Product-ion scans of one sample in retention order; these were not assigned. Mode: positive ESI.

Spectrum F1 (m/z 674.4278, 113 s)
M/Z | RelativeIntensity
74.0971 | 100
103.0351 | 4
147.1855 | 15
183.1625 | 89
185.1593 | 15
225.1238 | 4
231.0978 | 4
263.0816 | 4
360.0538 | 4
376.9679 | 4
611.4919 | 5

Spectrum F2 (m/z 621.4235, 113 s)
M/Z | RelativeIntensity
74.0971 | 100
147.1859 | 12
183.1625 | 59
185.1594 | 14

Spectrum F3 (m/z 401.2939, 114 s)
M/Z | RelativeIntensity
74.0971 | 100
147.1858 | 4
183.1624 | 12
201.1024 | 25

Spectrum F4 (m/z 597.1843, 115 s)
M/Z | RelativeIntensity
325.0661 | 3
343.0771 | 100
353.0613 | 15
371.0723 | 6
569.1879 | 12

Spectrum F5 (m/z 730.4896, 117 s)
M/Z | RelativeIntensity
74.0971 | 100
147.1858 | 15
183.1625 | 90
185.1595 | 18
292.2283 | 4
401.2963 | 2
403.2937 | 3

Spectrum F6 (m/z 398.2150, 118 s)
M/Z | RelativeIntensity
74.0972 | 11
87.0324 | 6
106.9987 | 25
124.0252 | 19
127.8912 | 6
147.0590 | 32
147.0989 | 5
157.0426 | 7
178.0352 | 6
195.0623 | 100
213.1406 | 7
307.1151 | 41
383.1409 | 6

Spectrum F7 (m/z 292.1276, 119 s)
M/Z | RelativeIntensity
70.0656 | 2
74.0971 | 44
105.0703 | 14
109.0368 | 6
122.0586 | 2
130.0650 | 2
160.0501 | 4
161.0533 | 5
163.0860 | 2
178.0841 | 9
178.1213 | 2
201.0526 | 3
202.1351 | 2
247.1432 | 2
262.8205 | 2
264.1504 | 22
274.0944 | 5
281.1972 | 2
292.1248 | 100

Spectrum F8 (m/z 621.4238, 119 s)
M/Z | RelativeIntensity
74.0971 | 100
147.1857 | 11
183.1625 | 60
185.1592 | 14

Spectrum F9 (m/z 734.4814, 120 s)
M/Z | RelativeIntensity
74.0971 | 100
75.1005 | 3
147.1857 | 13
183.1626 | 56
184.1651 | 4
185.1593 | 52
294.2253 | 4
303.3267 | 3
339.2214 | 2
400.0638 | 2
670.2210 | 3
680.2908 | 2

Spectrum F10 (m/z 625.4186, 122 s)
M/Z | RelativeIntensity
74.0971 | 100
147.1859 | 12
183.1626 | 21
185.1594 | 29
278.7899 | 4
371.0887 | 3
399.8251 | 3
530.2780 | 4

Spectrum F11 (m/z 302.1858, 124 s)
M/Z | RelativeIntensity
57.0705 | 3
70.0659 | 7
74.0971 | 39
84.0817 | 4
130.0655 | 4
131.0513 | 3
132.0446 | 4
169.0757 | 5
170.0602 | 8
171.0925 | 5
173.0704 | 19
174.1274 | 5
185.1079 | 7
186.0621 | 3
215.0815 | 100
229.0970 | 22
243.1131 | 4
256.1116 | 4
256.1433 | 3
257.1308 | 4
261.1235 | 91
262.1552 | 3
302.1855 | 20

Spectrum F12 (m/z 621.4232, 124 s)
M/Z | RelativeIntensity
70.0657 | 4
74.0971 | 100
115.0867 | 3
147.1856 | 8
183.1625 | 47
185.1593 | 10
193.0972 | 5
356.0679 | 4

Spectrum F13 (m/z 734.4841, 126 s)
M/Z | RelativeIntensity
74.0971 | 100
75.1005 | 2
147.1856 | 14
183.1625 | 54
184.1661 | 3
185.1593 | 48
221.8872 | 4
294.2267 | 3
388.9956 | 2
403.2886 | 3
437.9048 | 2
620.9961 | 3

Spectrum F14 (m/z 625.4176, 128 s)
M/Z | RelativeIntensity
74.0971 | 100
75.1004 | 3
147.1857 | 9
183.1623 | 29
184.1663 | 3
185.1595 | 36
221.8298 | 3

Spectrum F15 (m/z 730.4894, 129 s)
M/Z | RelativeIntensity
74.0971 | 100
147.1857 | 14
183.1624 | 91
185.1593 | 17
292.2286 | 5
294.2252 | 2
401.2965 | 3

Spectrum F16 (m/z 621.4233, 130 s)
M/Z | RelativeIntensity
74.0971 | 100
147.1858 | 9
183.1624 | 48
185.1591 | 12

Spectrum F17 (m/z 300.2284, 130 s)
M/Z | RelativeIntensity
57.0705 | 10
70.0657 | 5
74.0971 | 100
91.0547 | 3
116.9667 | 7
130.0652 | 2
191.0184 | 10
193.1339 | 2
197.1069 | 3
206.0439 | 2
208.0869 | 9
220.8023 | 5
222.1028 | 11
235.0073 | 5
236.1174 | 5
259.1066 | 4
264.1137 | 11
282.1251 | 9

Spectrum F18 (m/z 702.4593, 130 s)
M/Z | RelativeIntensity
74.0971 | 100
147.1857 | 13
183.1625 | 85
185.1595 | 18
212.8265 | 4
262.1004 | 4
292.2271 | 4
419.2047 | 5

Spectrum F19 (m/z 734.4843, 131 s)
M/Z | RelativeIntensity
74.0971 | 100
75.1003 | 4
147.1859 | 14
183.1626 | 47
185.1595 | 43
244.1539 | 2
294.2250 | 3
427.4429 | 3

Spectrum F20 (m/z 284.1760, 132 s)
M/Z | RelativeIntensity
130.0653 | 5
225.1022 | 12
243.1127 | 100
284.1754 | 15

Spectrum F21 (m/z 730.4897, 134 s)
M/Z | RelativeIntensity
74.0971 | 100
147.1859 | 14
183.1623 | 87
185.1592 | 18
292.2263 | 4
294.2261 | 2
401.2953 | 3
403.2930 | 2

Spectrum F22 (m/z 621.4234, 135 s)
M/Z | RelativeIntensity
74.0971 | 100
147.1857 | 10
183.1625 | 51
185.1594 | 12

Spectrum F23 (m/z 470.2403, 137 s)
M/Z | RelativeIntensity
70.0659 | 9
74.0971 | 10
86.0971 | 4
101.9842 | 3
142.0367 | 3
173.0712 | 7
173.1088 | 4
201.1026 | 100
270.1230 | 3
303.3301 | 7
308.2232 | 19
425.2179 | 9

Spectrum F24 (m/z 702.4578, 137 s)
M/Z | RelativeIntensity
74.0971 | 100
93.9181 | 5
112.0017 | 7
147.1855 | 22
183.1625 | 98
185.1595 | 19
501.7404 | 5

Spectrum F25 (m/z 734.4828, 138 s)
M/Z | RelativeIntensity
74.0971 | 100
147.1857 | 15
183.1627 | 48
184.1648 | 2
185.1595 | 47
219.9143 | 8
294.2246 | 4

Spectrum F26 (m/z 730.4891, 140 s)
M/Z | RelativeIntensity
74.0971 | 100
147.1858 | 13
183.1624 | 86
185.1594 | 18
292.2282 | 5
401.2912 | 2
403.2899 | 2

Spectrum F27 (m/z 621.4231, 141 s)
M/Z | RelativeIntensity
74.0971 | 100
147.1859 | 10
183.1625 | 52
185.1596 | 14
217.2386 | 4

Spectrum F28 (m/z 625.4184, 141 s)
M/Z | RelativeIntensity
70.0657 | 3
74.0971 | 100
75.0552 | 3
75.1004 | 5
84.9011 | 3
147.1858 | 6
183.1624 | 29
185.1594 | 31
376.4264 | 3

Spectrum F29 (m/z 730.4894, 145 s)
M/Z | RelativeIntensity
74.0971 | 100
147.1858 | 14
183.1625 | 91
185.1595 | 17
292.2283 | 4
294.2219 | 2

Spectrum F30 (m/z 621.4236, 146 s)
M/Z | RelativeIntensity
74.0971 | 100
147.1857 | 11
183.1623 | 59
185.1592 | 13

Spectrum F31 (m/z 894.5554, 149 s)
M/Z | RelativeIntensity
74.0972 | 77
78.8998 | 6
109.9291 | 6
147.1853 | 17
183.1624 | 100
185.1594 | 32
292.2297 | 7
294.2257 | 8
401.2941 | 16
403.2912 | 25

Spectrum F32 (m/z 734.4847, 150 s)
M/Z | RelativeIntensity
54.9810 | 3
74.0971 | 100
75.1002 | 4
147.1859 | 11
165.8943 | 3
183.1624 | 50
184.1656 | 3
185.1594 | 54
213.9371 | 2
294.2256 | 3
296.2213 | 3
403.2908 | 3

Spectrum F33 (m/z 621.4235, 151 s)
M/Z | RelativeIntensity
74.0971 | 100
147.1859 | 11
183.1624 | 55
185.1595 | 13

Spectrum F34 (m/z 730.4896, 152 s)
M/Z | RelativeIntensity
74.0971 | 100
147.1856 | 12
183.1625 | 88
185.1595 | 18
218.9775 | 3
292.2293 | 5
401.2943 | 2

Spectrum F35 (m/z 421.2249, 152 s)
M/Z | RelativeIntensity
70.0660 | 3
74.0969 | 6
130.0656 | 3
181.1333 | 3
185.1072 | 5
209.1286 | 70
213.1023 | 100
243.0879 | 21
244.0956 | 2
378.1531 | 27
421.2222 | 4

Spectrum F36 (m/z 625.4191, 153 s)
M/Z | RelativeIntensity
74.0971 | 100
126.9498 | 4
147.1861 | 8
161.9228 | 3
183.1627 | 25
185.1594 | 38
301.7638 | 4

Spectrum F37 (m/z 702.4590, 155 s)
M/Z | RelativeIntensity
74.0971 | 100
94.9147 | 6
96.0143 | 6
147.1853 | 12
158.0179 | 5
183.1626 | 95
185.1591 | 19
294.2259 | 6
307.0555 | 5
482.1604 | 6
602.6776 | 7

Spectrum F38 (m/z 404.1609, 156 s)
M/Z | RelativeIntensity
74.0971 | 43
75.1005 | 11
91.0548 | 4
92.0580 | 2
137.0710 | 9
165.0660 | 100
259.1079 | 75
259.1394 | 3
303.3313 | 2
331.1842 | 7

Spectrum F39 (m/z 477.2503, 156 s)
M/Z | RelativeIntensity
57.0706 | 12
74.0971 | 100
165.0666 | 9
223.9882 | 2
259.1082 | 22

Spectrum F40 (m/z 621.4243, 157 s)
M/Z | RelativeIntensity
57.0706 | 2
74.0971 | 100
147.1858 | 10
183.1625 | 49
185.1594 | 10

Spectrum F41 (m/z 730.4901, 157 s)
M/Z | RelativeIntensity
74.0971 | 100
147.1857 | 13
183.1624 | 84
185.1593 | 16
292.2283 | 5
401.2962 | 3
403.2938 | 2

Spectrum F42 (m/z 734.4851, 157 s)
M/Z | RelativeIntensity
74.0971 | 100
147.1857 | 11
183.1626 | 54
184.1664 | 3
185.1594 | 51
294.2249 | 3
579.9594 | 2

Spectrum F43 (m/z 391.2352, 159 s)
M/Z | RelativeIntensity
70.0660 | 2
121.0288 | 3
181.0971 | 44
181.1347 | 2
248.1758 | 100
276.1709 | 9

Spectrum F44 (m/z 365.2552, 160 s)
M/Z | RelativeIntensity
57.0706 | 8
74.0971 | 100
78.8780 | 3
86.0966 | 4
107.0863 | 2
120.0807 | 3
121.0652 | 4
122.8867 | 3
136.0759 | 4
148.0758 | 61
221.1088 | 7
221.1341 | 5
247.1446 | 27
275.1406 | 6
336.9563 | 3

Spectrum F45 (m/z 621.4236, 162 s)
M/Z | RelativeIntensity
74.0971 | 100
147.1857 | 9
183.1626 | 51
185.1592 | 12

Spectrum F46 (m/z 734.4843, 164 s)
M/Z | RelativeIntensity
54.0445 | 2
74.0971 | 100
147.1857 | 18
183.1624 | 55
184.1656 | 4
185.1594 | 50
237.1024 | 2
294.2252 | 4
501.9876 | 3
672.9274 | 2

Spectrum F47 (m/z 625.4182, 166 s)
M/Z | RelativeIntensity
70.0661 | 4
74.0971 | 100
79.0187 | 4
104.8523 | 4
147.1854 | 6
178.7869 | 5
183.1630 | 23
185.1591 | 30
303.3241 | 8

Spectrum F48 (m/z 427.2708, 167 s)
M/Z | RelativeIntensity
57.0706 | 10
74.0971 | 100
209.1286 | 25
223.0866 | 4

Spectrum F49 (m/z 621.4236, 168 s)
M/Z | RelativeIntensity
74.0971 | 100
147.1857 | 12
183.1625 | 58
185.1595 | 13

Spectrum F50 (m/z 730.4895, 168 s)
M/Z | RelativeIntensity
74.0971 | 100
147.1858 | 14
183.1624 | 94
185.1597 | 17
292.2285 | 5
294.2258 | 3
401.2915 | 3
403.2904 | 3

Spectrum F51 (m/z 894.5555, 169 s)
M/Z | RelativeIntensity
74.0971 | 89
147.1215 | 6
147.1856 | 16
183.1625 | 100
185.1591 | 37
294.2277 | 6
296.0085 | 7
303.3306 | 7
401.2931 | 18
403.2913 | 19

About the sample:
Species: Bacillus subtilis
Treatment: untreated control
Title: ChemProp2-Xenobiotic Metabolism
